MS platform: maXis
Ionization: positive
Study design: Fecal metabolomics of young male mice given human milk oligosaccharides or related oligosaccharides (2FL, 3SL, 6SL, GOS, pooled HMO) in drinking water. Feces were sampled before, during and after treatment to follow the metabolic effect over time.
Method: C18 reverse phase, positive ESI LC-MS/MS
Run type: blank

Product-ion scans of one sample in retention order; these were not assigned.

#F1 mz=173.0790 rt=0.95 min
78.9945[32.9] 92.9019[25.0] 105.0335[33.8]
116.0580[31.5] 116.9743[26.4] 117.0345[32.9]
120.9494[69.9] 122.0268[25.0] 123.9470[25.0]
134.9405[62.5] 138.9535[100.0] 139.9498[24.1]
143.9597[24.1] 144.0790[27.3] 152.9524[25.5]
156.9709[26.4] 169.0069[25.5] 170.9654[34.7]

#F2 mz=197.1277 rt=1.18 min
116.9318[25.0] 120.9529[27.0] 124.1140[15.5]
125.0704[16.3] 134.9468[16.5] 138.9601[68.9]
139.9552[13.0] 140.9818[13.4] 154.0714[16.5]
155.0592[12.3] 156.9639[62.7] 157.9645[20.2]
158.9679[26.1] 174.9752[100.0] 176.9822[52.8]
185.9709[15.1] 192.9843[15.5] 194.9947[18.5]

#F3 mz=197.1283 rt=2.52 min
91.0526[12.6] 95.0585[12.9] 98.0453[12.8]
106.9919[16.6] 113.0685[13.1] 114.9854[13.8]
116.9744[18.5] 120.9534[13.4] 123.0942[12.6]
138.9592[73.1] 156.9640[66.6] 158.0291[12.9]
158.9682[26.3] 166.0351[11.9] 174.9774[100.0]
176.9813[30.4] 192.9791[19.1] 197.1322[15.8]

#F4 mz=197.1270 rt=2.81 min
96.9421[9.0] 116.0045[8.8] 116.9364[12.8]
120.9547[27.4] 121.0769[9.7] 124.1083[13.6]
138.9608[12.4] 139.9604[12.6] 140.9608[12.4]
156.1281[9.0] 156.9684[36.9] 157.9767[12.8]
158.9717[13.0] 169.1362[9.7] 174.9740[100.0]
176.9791[33.2] 186.9373[9.4] 192.9870[11.4]

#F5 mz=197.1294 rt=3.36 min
100.9543[11.2] 106.9883[20.6] 113.0748[9.6]
118.9651[11.1] 120.9528[25.1] 123.0324[10.5]
138.9509[49.3] 140.9510[14.3] 153.0639[16.4]
156.9623[54.0] 158.9707[14.9] 166.9431[9.6]
166.9714[9.6] 174.9745[100.0] 175.9724[22.6]
176.9772[29.6] 179.9664[9.8] 181.0334[10.8]

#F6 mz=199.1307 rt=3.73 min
84.9570[22.7] 98.0572[13.4] 106.9854[14.5]
116.9773[22.6] 118.9003[11.8] 120.9517[26.3]
123.0807[11.0] 124.1177[18.1] 138.9514[20.6]
140.9642[12.1] 141.9530[12.9] 142.9884[12.7]
156.9624[90.8] 158.9698[17.3] 174.9741[100.0]
175.9764[11.1] 176.9812[16.3] 186.0525[11.3]

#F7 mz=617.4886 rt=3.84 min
110.0992[19.3] 129.1028[100.0] 136.0752[73.0]
150.0894[26.8] 171.9791[19.0] 207.1140[29.6]
240.1337[19.8] 244.1339[24.6] 251.1264[21.9]
297.1665[21.7] 337.1517[20.7] 394.2199[24.8]
416.9483[24.1] 475.9865[20.5] 477.9964[29.9]
510.3084[22.2] 540.0082[34.9] 613.6171[19.8]

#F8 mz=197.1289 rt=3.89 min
78.9698[12.1] 96.0438[12.8] 96.0672[12.8]
112.9925[16.1] 125.0696[11.8] 138.9501[31.8]
152.9533[17.5] 153.9672[13.3] 154.0757[34.7]
156.9636[59.3] 158.9688[23.0] 169.0768[13.7]
170.9691[13.7] 174.9737[100.0] 175.9738[23.2]
176.9818[18.1] 184.8720[13.7] 192.9804[15.6]

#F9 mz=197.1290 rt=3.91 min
84.9587[11.5] 94.0649[11.1] 96.9970[14.5]
109.0774[10.7] 112.0330[14.7] 115.0090[10.9]
127.0830[11.1] 134.9446[23.5] 137.9394[13.9]
138.9503[11.7] 140.9606[23.2] 154.0712[38.0]
156.9614[92.5] 158.9636[11.7] 174.9716[100.0]
175.9799[34.5] 176.9809[21.5] 192.9806[13.9]

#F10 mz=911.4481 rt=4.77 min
101.0703[51.3] 102.0536[52.3] 110.0688[100.0]
120.0807[98.8] 129.1025[95.5] 136.0767[36.9]
186.0878[46.8] 201.1240[39.1] 211.1107[36.2]
260.1942[58.7] 297.1208[42.5] 359.2652[44.6]
641.3776[46.8] 698.3843[39.6] 755.3826[45.3]
771.3693[36.5] 804.9617[55.9] 862.4712[54.9]

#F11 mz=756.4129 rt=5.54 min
86.0967[75.0] 129.1035[83.8] 130.1060[36.0]
159.0896[37.3] 187.1428[41.0] 189.0887[32.9]
199.1825[48.3] 201.1230[100.0] 227.0650[37.3]
231.0817[37.6] 244.0913[52.0] 244.1244[35.0]
284.1662[58.0] 286.1395[51.2] 298.1041[52.5]
357.1734[37.9] 457.1541[32.6] 474.1647[44.9]

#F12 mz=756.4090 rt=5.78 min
84.0789[22.8] 86.0955[56.8] 129.1018[70.7]
159.0929[24.3] 173.1271[31.8] 201.1236[55.3]
213.0710[27.0] 229.1177[37.5] 231.0805[28.3]
244.0905[100.0] 248.1064[40.9] 284.1615[30.0]
286.1404[52.0] 298.1036[44.6] 315.1289[38.3]
359.1469[21.6] 458.1539[24.3] 474.1639[22.8]

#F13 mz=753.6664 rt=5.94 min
86.0960[46.6] 129.1012[68.8] 187.1450[26.0]
199.1801[49.3] 200.1014[36.4] 201.1231[88.8]
213.0700[24.1] 226.0814[22.6] 229.1182[49.5]
231.0797[100.0] 243.1430[25.4] 244.0930[62.5]
248.1054[24.7] 284.1599[43.3] 286.1410[54.2]
298.1044[29.1] 456.1550[34.7] 474.1651[54.5]

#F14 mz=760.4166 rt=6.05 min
86.0945[62.6] 120.0785[40.4] 129.1012[100.0]
159.0927[37.4] 176.0342[42.8] 185.1270[43.1]
199.0770[47.0] 199.1783[50.5] 200.1048[56.6]
201.1256[89.6] 202.1233[51.4] 213.0658[43.4]
229.1188[63.7] 231.0802[77.5] 244.0934[63.7]
315.1313[50.0] 359.1410[56.3] 474.1582[40.4]

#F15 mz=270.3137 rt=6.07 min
84.9605[9.4] 92.8828[11.0] 98.0000[11.8]
107.0603[8.8] 154.9850[8.8] 165.9890[9.3]
176.8967[9.7] 186.2181[25.4] 187.2233[12.6]
191.0641[13.5] 197.0959[8.3] 199.0824[9.3]
201.8888[9.4] 204.8741[10.4] 239.9340[10.7]
242.9457[12.1] 254.2667[10.0] 270.3156[100.0]

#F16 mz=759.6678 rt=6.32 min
86.0949[62.2] 129.1021[100.0] 130.0849[24.6]
187.1441[29.9] 201.1244[64.1] 213.0707[38.3]
215.1410[28.1] 226.0830[30.4] 229.1183[45.3]
231.0796[86.6] 243.1433[35.1] 244.0933[72.5]
245.0945[35.3] 284.1583[57.9] 286.1434[26.6]
315.1288[30.7] 342.2003[23.6] 474.1647[49.1]

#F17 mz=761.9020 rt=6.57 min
86.0955[33.1] 129.1006[100.0] 187.1437[34.4]
200.1039[41.4] 201.1243[94.7] 227.0653[24.1]
229.1185[44.8] 231.0787[62.6] 244.0925[55.5]
248.1042[23.8] 284.1595[23.8] 286.1429[28.9]
298.1035[27.2] 357.1747[23.8] 429.1509[22.5]
439.1877[24.5] 456.1503[52.3] 474.1646[26.2]

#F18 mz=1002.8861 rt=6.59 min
129.1010[20.2] 200.1051[26.5] 231.0789[27.3]
244.0949[34.2] 248.1039[24.1] 298.0977[31.2]
315.1299[24.3] 357.1723[13.2] 359.1394[15.8]
385.2062[14.6] 456.1545[19.8] 474.1640[100.0]
475.1691[13.2] 476.1652[16.7] 559.2508[20.3]
570.2177[13.4] 587.2469[44.5] 700.3339[20.6]

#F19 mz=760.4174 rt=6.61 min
86.0960[46.8] 87.1005[24.2] 129.1030[85.7]
181.0592[25.5] 189.0870[30.2] 199.1825[26.3]
200.1014[41.8] 201.1245[100.0] 203.0819[33.6]
226.0813[47.6] 231.0810[74.2] 244.0927[70.8]
248.1059[61.5] 284.1591[35.8] 298.1027[29.6]
315.1353[30.7] 456.1564[43.9] 474.1665[43.0]

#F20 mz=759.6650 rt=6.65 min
84.0799[34.1] 86.0952[46.1] 129.1008[100.0]
159.0911[76.1] 176.0367[28.6] 187.1438[31.1]
200.1004[31.3] 201.1233[70.2] 229.1180[39.9]
230.1471[33.8] 231.0823[69.7] 244.0944[61.8]
248.1073[35.0] 275.2036[34.9] 284.1620[26.8]
286.1407[32.6] 298.1014[25.6] 474.1651[35.9]

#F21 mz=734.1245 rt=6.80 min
84.0806[32.8] 86.0956[100.0] 101.1102[26.1]
129.1006[56.1] 147.1155[28.6] 185.1285[36.7]
226.1510[32.5] 254.1523[51.4] 270.1882[27.8]
316.1711[60.3] 344.1648[85.3] 365.2189[30.3]
371.2248[30.0] 385.2389[26.1] 426.3077[27.2]
443.2136[26.1] 478.3061[44.7] 626.4191[26.4]

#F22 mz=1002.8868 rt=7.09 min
101.0732[23.4] 129.1025[34.1] 231.0798[66.9]
244.0929[48.5] 248.1031[27.8] 275.2089[18.4]
284.1620[28.9] 298.1050[33.1] 315.1318[24.4]
341.1309[18.7] 359.1381[31.6] 456.1563[39.6]
457.1522[25.7] 474.1644[100.0] 474.2173[21.8]
475.1640[24.4] 559.2554[26.0] 587.2473[36.6]

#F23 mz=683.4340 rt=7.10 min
84.0779[3.1] 89.0605[3.0] 162.9959[3.8]
199.1023[3.7] 226.9478[3.3] 246.1138[4.0]
289.1477[3.5] 329.2027[4.2] 412.3235[3.0]
413.2727[3.7] 420.8115[3.3] 424.0762[3.2]
492.7773[3.7] 504.2866[3.4] 539.7641[3.0]
544.7822[3.9] 610.7382[3.6] 683.4352[100.0]

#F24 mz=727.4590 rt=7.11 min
155.0719[6.3] 173.1100[5.4] 274.9133[5.9]
284.1664[5.4] 291.2338[6.1] 327.8839[6.6]
369.1878[6.1] 425.2396[5.4] 450.8122[6.3]
534.7875[5.3] 544.4621[6.5] 555.8018[5.3]
571.2994[5.4] 581.7769[5.5] 634.8201[7.0]
650.0419[6.1] 688.6828[5.5] 727.4596[100.0]

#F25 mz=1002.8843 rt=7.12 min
86.0950[20.6] 129.1011[24.1] 203.0875[25.1]
231.0799[80.6] 244.0915[44.0] 248.1089[31.3]
284.1569[25.1] 286.1429[22.8] 298.1012[32.1]
359.1361[43.8] 456.1555[22.5] 457.1404[41.1]
474.1659[100.0] 475.1678[39.0] 523.3239[27.4]
570.2388[28.3] 587.2518[51.4] 700.3452[22.8]

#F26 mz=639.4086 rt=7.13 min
63.8828[3.3] 121.0800[3.6] 227.9100[4.0]
301.1400[3.3] 339.2224[4.8] 357.2392[4.7]
375.2437[3.6] 391.8554[3.4] 419.8414[3.5]
428.8379[3.3] 435.8528[3.5] 443.1502[3.4]
449.9345[4.0] 465.3888[3.4] 498.0736[3.4]
523.3196[3.4] 596.8720[3.7] 639.4093[100.0]

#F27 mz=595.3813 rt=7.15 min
86.1005[4.4] 101.0700[6.6] 112.1131[5.6]
129.1013[4.0] 171.0602[4.9] 185.1641[3.6]
201.1073[3.7] 286.1434[4.2] 293.9303[3.5]
295.1995[3.7] 300.1763[4.6] 301.1404[5.2]
331.1465[3.6] 409.9935[3.7] 446.1747[5.9]
446.2609[3.9] 530.7907[4.0] 595.3802[100.0]

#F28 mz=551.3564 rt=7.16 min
127.0327[3.9] 139.1187[4.4] 155.0745[4.2]
184.0621[3.6] 200.0965[3.6] 248.9349[3.9]
301.1376[8.3] 312.8830[3.6] 323.8896[4.5]
326.0254[3.8] 346.2393[3.7] 356.0898[4.1]
387.8558[4.6] 415.1499[3.8] 442.7779[3.7]
479.3398[3.9] 529.0792[3.8] 551.3558[100.0]

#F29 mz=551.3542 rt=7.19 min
75.9570[5.4] 153.0215[5.5] 159.0882[5.5]
186.0850[6.6] 266.0825[6.2] 293.2933[5.8]
316.0523[6.2] 320.8735[6.6] 337.1164[5.6]
339.2168[6.8] 345.2374[16.1] 350.8499[5.5]
369.7916[5.9] 380.3520[5.3] 417.2751[5.8]
513.7365[6.6] 549.4041[6.3] 551.3547[100.0]

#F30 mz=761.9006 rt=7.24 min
86.0962[51.2] 129.1030[100.0] 187.1438[36.7]
201.1230[51.2] 203.0830[42.4] 229.1183[44.8]
230.0963[52.3] 231.0817[73.4] 243.1459[60.3]
244.0898[73.2] 248.1069[41.0] 284.1602[50.4]
298.1041[47.5] 316.1530[45.8] 341.1333[43.2]
359.1388[47.7] 456.1513[34.6] 474.1689[52.8]

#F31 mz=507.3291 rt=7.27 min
128.0328[13.9] 135.0825[11.4] 215.0827[10.5]
254.1592[11.6] 305.0072[10.5] 311.1988[11.6]
312.8795[11.8] 321.2332[15.0] 325.1358[10.5]
330.8928[11.4] 345.2459[10.9] 365.8530[11.3]
373.8740[13.0] 377.8398[12.4] 398.8478[11.6]
439.2502[10.3] 466.1526[13.1] 507.3289[100.0]

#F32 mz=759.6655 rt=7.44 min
86.0938[47.6] 129.1017[61.8] 130.0840[34.4]
183.1122[34.2] 201.1229[88.5] 226.1208[30.6]
229.1173[79.8] 230.0939[29.9] 231.0804[100.0]
244.0926[81.3] 248.1090[40.9] 286.1408[36.0]
298.1013[34.8] 315.1291[67.4] 357.1747[41.1]
456.1571[38.6] 474.1693[33.0] 587.2476[29.9]

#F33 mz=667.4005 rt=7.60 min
205.0051[7.9] 211.1821[9.7] 223.0681[7.6]
315.1974[7.1] 337.2221[7.1] 356.8967[7.2]
366.1990[7.1] 379.1624[6.8] 379.8905[7.0]
400.8312[8.0] 406.1862[8.1] 450.8330[10.1]
472.8937[6.7] 516.8274[7.1] 527.8679[6.6]
536.7474[7.5] 664.4633[12.6] 667.4001[100.0]

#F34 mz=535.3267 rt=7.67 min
128.9545[17.6] 155.0248[15.4] 182.0930[13.2]
211.0261[12.2] 267.1633[12.0] 271.8990[17.2]
285.1893[11.4] 297.1393[11.8] 301.1414[13.2]
368.3478[16.0] 426.8274[12.4] 441.2523[11.6]
479.1352[11.4] 489.4201[15.0] 517.0761[11.4]
532.3765[18.5] 533.3920[17.4] 535.3273[100.0]

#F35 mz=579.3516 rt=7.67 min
129.1046[16.6] 130.0630[13.6] 161.9595[14.3]
252.9104[13.4] 295.2049[21.1] 301.1398[46.4]
305.1738[22.0] 308.8452[14.1] 313.2206[14.8]
330.1808[17.3] 330.9687[15.5] 337.1090[24.5]
342.8749[15.0] 348.8382[15.0] 444.2892[15.0]
576.4197[36.1] 577.4233[29.8] 579.3494[100.0]

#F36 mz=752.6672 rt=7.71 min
86.0957[50.0] 129.1016[100.0] 187.1449[41.1]
201.1235[72.3] 213.0691[33.4] 227.0641[27.1]
229.1182[44.5] 231.0802[91.8] 244.0918[56.9]
248.1057[41.7] 272.1731[24.1] 284.1591[43.2]
286.1410[66.4] 359.1367[35.7] 385.2118[24.1]
456.1541[37.7] 457.1440[27.9] 474.1626[57.3]

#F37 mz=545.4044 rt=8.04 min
121.0604[6.8] 149.1048[7.0] 217.0816[8.8]
226.0681[6.6] 239.0913[7.2] 242.2803[6.2]
245.1043[6.2] 249.1136[8.0] 279.1983[5.7]
283.8815[5.9] 293.8825[7.5] 327.2505[5.9]
371.2648[6.0] 373.2349[11.2] 374.7740[5.7]
421.8275[5.9] 481.3789[7.1] 545.4024[100.0]

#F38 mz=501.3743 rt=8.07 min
95.0878[8.9] 136.0641[8.8] 158.9629[7.9]
174.0346[8.3] 184.0271[7.9] 200.9312[9.3]
230.9877[8.0] 248.9319[8.6] 296.2013[7.9]
307.0732[10.5] 307.1986[9.9] 310.7699[8.9]
313.2068[12.5] 330.3833[7.9] 344.8658[7.6]
391.0179[8.8] 439.8381[9.1] 501.3757[100.0]

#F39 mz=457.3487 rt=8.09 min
84.0797[7.3] 131.0922[5.7] 167.0179[6.2]
184.8911[6.3] 222.9139[7.0] 234.7616[5.7]
312.0784[5.7] 313.7981[6.3] 316.8516[6.6]
325.1324[5.4] 327.2184[10.6] 350.0573[5.5]
384.2079[5.5] 388.2358[6.3] 404.2538[6.9]
413.2550[5.9] 454.9583[6.9] 457.3498[100.0]

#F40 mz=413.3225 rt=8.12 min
119.0846[9.8] 149.0611[6.3] 182.0020[6.1]
191.1083[7.9] 271.0901[6.3] 271.1261[5.9]
300.8751[6.0] 301.1485[12.7] 311.1625[6.0]
313.2103[6.1] 323.0459[7.1] 341.2463[7.6]
347.2103[7.4] 352.8674[6.5] 357.8515[6.1]
387.1711[6.4] 395.3303[6.0] 413.3226[100.0]

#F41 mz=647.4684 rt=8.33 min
200.9212[10.7] 233.0769[10.7] 244.1279[11.4]
255.0631[10.5] 255.0981[11.9] 257.0832[10.3]
297.1083[11.6] 327.2108[10.5] 333.2800[9.8]
337.1052[10.5] 339.1230[10.1] 389.2976[10.5]
481.8105[10.0] 493.8410[11.9] 643.9130[10.9]
645.5282[11.7] 645.6292[15.1] 647.4700[100.0]

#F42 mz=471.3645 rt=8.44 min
148.0339[7.6] 161.0119[7.3] 193.0840[7.1]
223.1693[7.0] 265.0007[8.0] 277.8913[7.7]
286.8504[7.1] 304.1332[8.6] 311.2187[7.3]
312.1979[8.6] 322.3389[7.6] 344.0800[9.5]
354.0485[7.2] 370.9587[10.8] 394.2836[8.0]
455.1662[7.8] 469.3358[14.8] 471.3647[100.0]

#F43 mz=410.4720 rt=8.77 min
80.9467[10.3] 90.9750[10.1] 120.9883[8.7]
184.8885[8.5] 193.1227[8.4] 212.2353[9.0]
217.0818[8.4] 220.9948[10.4] 243.2921[14.3]
271.2212[8.8] 278.9130[8.7] 325.1648[10.1]
327.2976[9.1] 328.2318[10.8] 345.1972[8.4]
374.2781[8.4] 391.2697[9.8] 410.4739[100.0]

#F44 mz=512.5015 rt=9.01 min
90.9788[7.0] 117.0693[6.3] 209.7692[6.3]
227.7544[6.2] 228.2282[14.9] 255.2319[6.5]
256.2645[100.0] 257.2679[15.7] 257.2941[9.1]
258.2624[6.1] 274.2725[13.4] 283.2609[80.8]
284.2672[19.9] 311.2947[10.0] 382.3311[7.8]
443.2137[6.8] 509.3062[6.6] 512.5034[62.1]

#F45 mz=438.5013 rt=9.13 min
125.0630[5.4] 157.0836[5.5] 159.0130[6.2]
164.9357[7.1] 169.0408[5.6] 184.0271[6.7]
184.8911[6.7] 212.2409[5.7] 213.0439[5.1]
242.2927[5.4] 270.3116[7.2] 329.2386[5.3]
369.2299[4.9] 383.3783[6.9] 399.3242[5.3]
419.3530[5.2] 420.7912[6.5] 438.5021[100.0]

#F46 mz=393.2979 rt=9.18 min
136.0595[8.5] 149.0242[100.0] 150.0258[32.6]
164.9231[13.2] 195.0699[7.9] 206.1171[9.6]
207.1830[7.3] 214.0493[8.3] 217.0789[7.6]
281.1635[15.5] 282.1762[8.8] 299.1237[7.5]
333.2335[8.3] 345.3092[12.3] 349.2325[20.0]
356.1503[8.5] 356.8597[9.6] 393.2972[66.4]

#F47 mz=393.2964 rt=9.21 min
59.0427[5.2] 114.1303[6.8] 124.0868[6.2]
137.0188[4.9] 149.0233[100.0] 150.0292[15.1]
163.0824[5.3] 164.9179[5.0] 181.0485[5.3]
233.0348[4.9] 255.0615[5.0] 279.1521[5.7]
297.1601[5.5] 324.2584[4.8] 325.3117[5.4]
353.2037[5.3] 391.2879[7.5] 393.3005[19.8]

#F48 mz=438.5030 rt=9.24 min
98.1005[8.1] 149.0223[13.8] 162.9122[10.0]
164.0382[8.2] 184.8883[12.9] 185.8844[8.5]
191.1165[10.6] 203.0290[8.5] 214.2527[9.9]
225.0560[8.5] 230.1062[8.2] 242.2944[8.2]
296.3312[8.7] 298.3434[8.8] 299.1233[8.8]
371.2150[8.8] 412.1903[10.3] 438.5063[100.0]

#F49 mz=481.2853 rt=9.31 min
137.1027[8.1] 158.9630[7.9] 163.0012[7.9]
163.1535[12.5] 174.9907[8.5] 175.0354[9.4]
177.0121[8.5] 184.8890[20.3] 219.1694[8.8]
227.0349[8.5] 246.9599[8.5] 254.0962[8.2]
286.9247[8.1] 305.9805[8.4] 326.0150[8.4]
343.2194[15.0] 435.2352[9.0] 481.2846[100.0]

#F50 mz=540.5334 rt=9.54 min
124.0886[9.0] 131.0691[10.5] 184.8875[15.2]
191.7846[10.2] 245.0665[9.3] 256.2626[72.8]
265.0841[10.8] 283.2604[27.4] 284.2657[15.0]
284.2921[37.3] 300.3032[11.0] 311.2949[57.9]
312.2965[32.2] 327.2249[9.1] 407.0997[10.1]
492.4100[9.6] 537.4838[11.8] 540.5339[100.0]

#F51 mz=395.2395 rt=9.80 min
102.0943[34.3] 115.1266[36.1] 134.0965[100.0]
153.0781[42.0] 158.9646[46.8] 173.0630[50.9]
175.1116[37.9] 188.1055[39.1] 200.1248[36.7]
280.8486[36.1] 323.2533[65.1] 329.2462[35.5]
349.2768[45.6] 379.1967[34.9] 379.3157[84.0]
382.9854[36.7] 393.2126[43.2] 395.2451[87.0]

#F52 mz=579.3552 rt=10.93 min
90.9768[12.2] 107.9653[10.9] 131.0055[9.8]
173.0968[8.3] 213.0087[9.1] 223.0977[8.2]
231.0993[8.8] 245.1041[9.4] 282.0288[10.0]
327.2326[14.5] 351.1255[11.2] 399.1104[8.5]
493.2372[16.8] 525.3085[8.8] 567.3004[9.5]
577.3621[9.2] 577.4375[12.8] 579.3497[100.0]

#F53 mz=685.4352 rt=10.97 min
175.0404[10.1] 216.9790[9.6] 221.0123[12.2]
248.0167[10.7] 255.0589[9.9] 257.0036[10.1]
273.1034[11.0] 278.1463[8.5] 301.1415[10.6]
315.1825[11.7] 325.2026[9.9] 387.2531[11.2]
413.0221[10.4] 414.9595[8.8] 683.3317[8.6]
683.3771[19.2] 683.5135[9.0] 685.4347[100.0]

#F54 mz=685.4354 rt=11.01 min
142.0247[12.6] 146.9664[10.3] 162.9957[9.0]
187.9688[11.6] 217.0842[9.8] 226.9594[9.3]
230.1300[8.4] 242.9798[8.2] 283.0879[8.1]
315.1866[8.2] 331.1419[8.9] 347.1097[11.4]
355.9655[8.4] 377.2175[8.2] 541.0803[8.5]
572.0591[9.2] 682.7177[7.9] 685.4382[100.0]

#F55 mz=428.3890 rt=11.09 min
90.9768[12.3] 134.0171[11.8] 135.0848[9.7]
190.9097[11.3] 226.9509[10.2] 261.1119[11.1]
287.1565[9.7] 294.9432[16.2] 308.1607[9.0]
326.2083[10.7] 327.0850[12.1] 373.2207[9.0]
380.1889[9.0] 412.3595[9.2] 414.3591[9.5]
426.2484[9.2] 426.3756[9.5] 428.3875[100.0]

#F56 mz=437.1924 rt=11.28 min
132.9811[9.4] 149.0221[12.2] 158.9601[11.1]
161.0901[9.5] 170.9990[11.1] 184.8947[10.0]
207.1138[10.7] 233.0737[10.7] 240.9574[11.3]
301.0480[10.2] 301.1411[12.1] 322.9489[9.7]
327.2224[17.2] 371.1762[10.2] 371.2567[9.5]
399.1769[9.7] 435.3303[15.1] 437.1889[100.0]

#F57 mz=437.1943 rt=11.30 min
127.0200[13.4] 132.9864[13.8] 135.0024[13.2]
156.0707[14.1] 164.0327[11.5] 185.8921[14.3]
226.9741[11.7] 251.0087[10.6] 255.0531[13.0]
292.7413[11.9] 301.2097[10.8] 304.1357[19.3]
305.0933[13.2] 325.2104[12.6] 399.2440[12.6]
435.2709[11.1] 435.3254[16.0] 437.1914[100.0]

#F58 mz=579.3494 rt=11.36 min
132.9935[10.0] 139.0368[10.3] 140.0819[9.4]
211.1102[11.3] 246.0716[9.1] 251.0284[8.8]
297.1910[10.0] 309.1601[9.1] 327.2245[14.5]
329.2318[9.0] 343.2239[13.2] 345.1973[8.7]
351.2339[9.0] 399.1104[8.5] 429.0569[10.0]
509.3487[8.8] 576.4814[8.5] 579.3513[100.0]

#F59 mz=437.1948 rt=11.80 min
52.9658[11.5] 135.0134[15.6] 155.0201[16.0]
163.0038[18.2] 173.9901[11.5] 187.0274[11.5]
221.1043[12.0] 227.0528[12.2] 255.0604[13.9]
293.0928[14.3] 299.1202[14.1] 299.1787[12.4]
301.1384[16.0] 345.2427[11.3] 352.1436[12.6]
393.1557[11.5] 435.3376[13.9] 437.1933[100.0]

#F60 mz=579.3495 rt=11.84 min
69.0589[10.2] 170.1126[9.7] 184.8839[11.0]
215.0246[9.6] 240.9980[12.8] 245.9518[9.6]
246.0734[12.3] 253.0419[10.0] 265.1852[9.6]
301.1693[9.4] 327.2344[13.6] 329.2303[10.4]
343.0667[9.6] 442.2011[9.4] 459.1660[11.0]
536.2922[10.0] 577.3795[9.4] 579.3490[100.0]

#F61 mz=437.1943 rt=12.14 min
96.0461[10.8] 158.9645[9.3] 183.1064[10.8]
201.0206[10.8] 233.0748[8.9] 256.2943[9.3]
265.0693[8.9] 278.0610[11.0] 294.2141[9.3]
301.0838[9.8] 301.1769[9.8] 303.1225[12.8]
321.2093[9.1] 374.1944[10.6] 433.0076[9.6]
435.1033[9.3] 435.3225[9.8] 437.1940[100.0]

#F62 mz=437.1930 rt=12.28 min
135.0015[11.8] 148.9887[11.7] 162.9983[21.6]
216.9583[11.3] 223.9804[13.2] 231.0720[13.6]
233.1952[11.8] 255.0567[11.8] 313.1218[12.8]
319.2229[11.1] 325.2091[19.6] 336.1531[11.3]
339.1778[12.0] 369.1988[12.0] 371.2244[13.0]
394.3421[12.6] 435.3218[11.1] 437.1930[100.0]

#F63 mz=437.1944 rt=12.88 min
90.9754[12.0] 134.0322[13.3] 135.0024[16.7]
158.9611[25.3] 162.9966[17.6] 184.8892[24.4]
199.0640[12.2] 214.2544[16.3] 299.1180[12.0]
304.1267[13.3] 317.1575[12.6] 351.2241[12.6]
371.2092[13.3] 393.1493[13.1] 393.2190[14.3]
435.2618[16.9] 435.3257[28.9] 437.1955[100.0]

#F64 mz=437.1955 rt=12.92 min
104.0623[9.9] 131.0855[8.9] 135.0020[13.5]
135.0805[10.2] 155.9671[10.8] 161.0957[8.9]
162.9970[18.1] 168.0345[9.5] 184.8887[9.5]
198.9960[9.6] 233.0745[13.5] 253.0545[9.9]
259.1279[9.5] 301.1777[12.7] 303.1186[13.0]
325.2138[12.4] 327.2217[15.3] 437.1935[100.0]

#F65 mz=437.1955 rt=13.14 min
107.0835[9.1] 174.9859[8.8] 189.0343[8.9]
207.0351[10.6] 239.0493[8.1] 241.0421[8.1]
241.0760[9.1] 254.1128[8.2] 256.0559[9.6]
301.1497[8.2] 302.2408[10.2] 304.1342[9.2]
317.1749[8.4] 325.2125[8.4] 327.2304[16.2]
351.1679[8.5] 435.4000[8.9] 437.1938[100.0]

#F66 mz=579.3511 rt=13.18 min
90.9773[11.7] 95.0416[10.1] 149.1371[11.3]
158.9748[10.8] 183.0637[12.2] 184.8880[12.7]
227.0896[12.0] 233.0903[11.3] 247.0608[10.4]
279.0768[10.8] 299.2073[10.2] 314.1517[10.8]
323.1510[11.1] 343.2241[10.4] 346.9711[12.7]
373.1881[10.8] 445.1173[11.3] 579.3522[100.0]

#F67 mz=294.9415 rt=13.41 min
90.9810[13.1] 99.9805[9.5] 107.0651[12.9]
109.0988[10.9] 115.9641[100.0] 116.9693[16.8]
116.9901[13.1] 117.9592[41.2] 119.9551[25.2]
133.9778[17.9] 172.0896[13.1] 180.1062[11.1]
191.0295[11.4] 214.9479[12.4] 225.0541[9.9]
229.9541[15.8] 231.9551[11.6] 254.2826[18.2]

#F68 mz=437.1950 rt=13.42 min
90.9735[12.1] 109.1008[9.2] 176.1530[10.1]
177.0961[11.9] 199.0023[12.3] 221.1169[10.3]
226.9548[10.8] 281.1896[9.5] 283.0430[13.9]
303.1259[12.8] 325.2071[15.9] 327.2284[23.4]
335.1207[9.2] 373.2381[13.5] 419.2531[11.2]
433.1366[13.9] 434.3663[11.4] 437.1962[100.0]

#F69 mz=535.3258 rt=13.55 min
95.0221[11.2] 147.9955[11.2] 156.0319[11.2]
178.9978[13.5] 188.9877[12.2] 193.0071[11.5]
206.9918[11.2] 267.9252[11.2] 284.8125[11.4]
354.9814[10.3] 367.1406[11.7] 383.0758[10.3]
403.0846[10.4] 450.2313[10.6] 484.3203[11.7]
489.2283[11.9] 531.3926[11.0] 535.3256[100.0]

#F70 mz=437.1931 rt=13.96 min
134.9982[12.2] 162.9962[10.5] 197.0099[10.0]
205.0027[9.6] 221.0068[12.5] 236.8714[9.6]
255.0598[12.2] 268.9650[9.8] 291.1528[9.6]
304.0850[11.1] 316.2260[10.2] 325.2188[11.6]
327.2281[10.5] 389.2201[9.6] 389.2554[10.9]
394.2008[9.6] 435.3233[21.1] 437.1941[100.0]
